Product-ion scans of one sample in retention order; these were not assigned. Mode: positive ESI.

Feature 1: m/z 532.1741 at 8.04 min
> 20 %: 122.065 143.014 184.885 187.089 205.102 329.235 374.916 391.264 523.547 529.420

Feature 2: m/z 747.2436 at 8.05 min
> 20 %: 693.349 709.381 710.382 711.388 | ≤ 20 %: 205.086 233.083 251.090 269.100 635.361 653.313

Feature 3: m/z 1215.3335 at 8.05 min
> 20 %: 225.053 285.014 439.152 465.207 504.242 546.248 632.130 640.599 732.190 881.570

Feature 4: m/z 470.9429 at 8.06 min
> 20 %: 116.055 172.116 | ≤ 20 %: 108.878 117.057 128.144 174.115 183.073 184.976 239.056 287.779

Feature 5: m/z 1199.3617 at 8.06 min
> 20 %: 219.172 220.180 224.948 226.943 261.179 420.796 503.919 921.616 922.577 1107.345

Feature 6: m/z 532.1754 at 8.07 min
> 20 %: 158.961 179.093 215.162 282.155 333.207 465.198 466.104 498.817 529.376 529.383

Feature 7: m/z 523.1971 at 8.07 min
> 20 %: 107.969 130.156 135.013 184.882 187.156 301.208 419.205 421.257 474.824 521.435

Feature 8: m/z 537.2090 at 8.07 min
> 20 %: 385.185 488.342 495.298 496.299 | ≤ 20 %: 107.971 133.854 174.187 227.964 284.295 334.804

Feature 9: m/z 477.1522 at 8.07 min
> 20 %: 106.118 172.109 174.115 239.056 323.120 362.233 365.198 391.154 474.354 475.300

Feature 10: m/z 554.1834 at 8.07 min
> 20 %: 391.288 528.810 531.096 550.638 550.709 551.372 552.016 552.367 552.404 552.484

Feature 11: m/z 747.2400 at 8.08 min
> 20 %: 709.381 710.380 | ≤ 20 %: 205.093 251.094 413.255 693.349 695.375 711.380 744.478 744.526

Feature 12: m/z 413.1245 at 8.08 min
> 20 %: 120.000 171.006 173.077 189.015 198.085 245.966 252.967 293.193 301.140 302.136

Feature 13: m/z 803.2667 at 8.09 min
> 20 %: 413.267 414.269 | ≤ 20 %: 189.015 301.141 302.142 415.271

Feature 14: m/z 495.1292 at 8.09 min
> 20 %: 102.129 184.887 217.841 294.069 338.122 355.211 427.974 481.819 492.343 493.218

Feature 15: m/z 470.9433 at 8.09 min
> 20 %: 116.054 172.115 249.066 361.200 | ≤ 20 %: 125.058 129.995 286.036 305.125 323.140 469.383

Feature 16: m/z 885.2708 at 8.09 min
> 20 %: 413.265 495.300 496.302 | ≤ 20 %: 189.015 190.026 414.271 473.107 475.103 497.304 883.627

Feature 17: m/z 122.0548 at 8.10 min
> 20 %: 106.065 107.074 108.074 120.080 | ≤ 20 %: 106.097 108.010

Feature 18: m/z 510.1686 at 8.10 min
> 20 %: 122.096 123.091 172.115 214.980 259.116 268.031 301.147 302.136 377.803 413.274

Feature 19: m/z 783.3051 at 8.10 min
> 20 %: 393.297 394.300 413.266 414.264 | ≤ 20 %: 158.963 197.081 233.071 301.143 612.285 700.880

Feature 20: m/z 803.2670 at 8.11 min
> 20 %: 413.266 414.270 | ≤ 20 %: 189.015 301.140 302.147 415.271

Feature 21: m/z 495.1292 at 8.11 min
> 20 %: 251.077 278.287 281.003 328.879 353.319 403.835 433.190 488.728 493.010 493.318

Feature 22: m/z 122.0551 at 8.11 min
> 20 %: 104.051 106.021 106.067 107.072 120.084 | ≤ 20 %: 106.091 106.142

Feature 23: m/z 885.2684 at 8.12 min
> 20 %: 226.953 413.266 473.098 474.113 475.103 495.301 496.303 | ≤ 20 %: 301.097 489.670 775.581

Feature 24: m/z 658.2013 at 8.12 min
> 20 %: 132.062 150.127 246.151 275.150 283.286 292.153 426.272 486.276 487.288 598.414

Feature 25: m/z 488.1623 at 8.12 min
> 20 %: 116.105 122.093 157.087 174.066 356.300 361.187 417.251 485.375 485.802 486.380

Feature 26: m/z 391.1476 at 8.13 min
> 20 %: 149.024 150.025 | ≤ 20 %: 175.122 189.952 275.141 279.157 303.914 323.050 346.980 389.395

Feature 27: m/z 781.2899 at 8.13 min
> 20 %: 301.143 391.283 392.282 413.265 414.276 | ≤ 20 %: 200.961 361.169 370.760 393.287 413.207

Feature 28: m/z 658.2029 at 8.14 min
> 20 %: 111.009 152.107 201.124 201.192 246.151 256.145 314.134 572.384 598.400 654.851

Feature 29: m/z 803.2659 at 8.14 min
> 20 %: 99.104 158.964 184.881 226.951 413.267 414.279 800.642 801.284 | ≤ 20 %: 301.142 465.254

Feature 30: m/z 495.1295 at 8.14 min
> 20 %: 118.095 226.951 274.801 296.799 369.091 408.785 424.752 432.217 457.326 493.312

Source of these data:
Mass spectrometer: maXis
Preparation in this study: Compounds diluted from 10 mM DMSO stock to 10 µM in methanol; Kinetex C18 column, 7 min water-acetonitrile gradient with 0.1% formic acid; maXis qTOF, positive ESI, data-dependent MS/MS.
Method: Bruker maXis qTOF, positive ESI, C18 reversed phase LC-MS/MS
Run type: standard
Material: natural product library compound MLS001158092
Study: NIH Natural Products Library
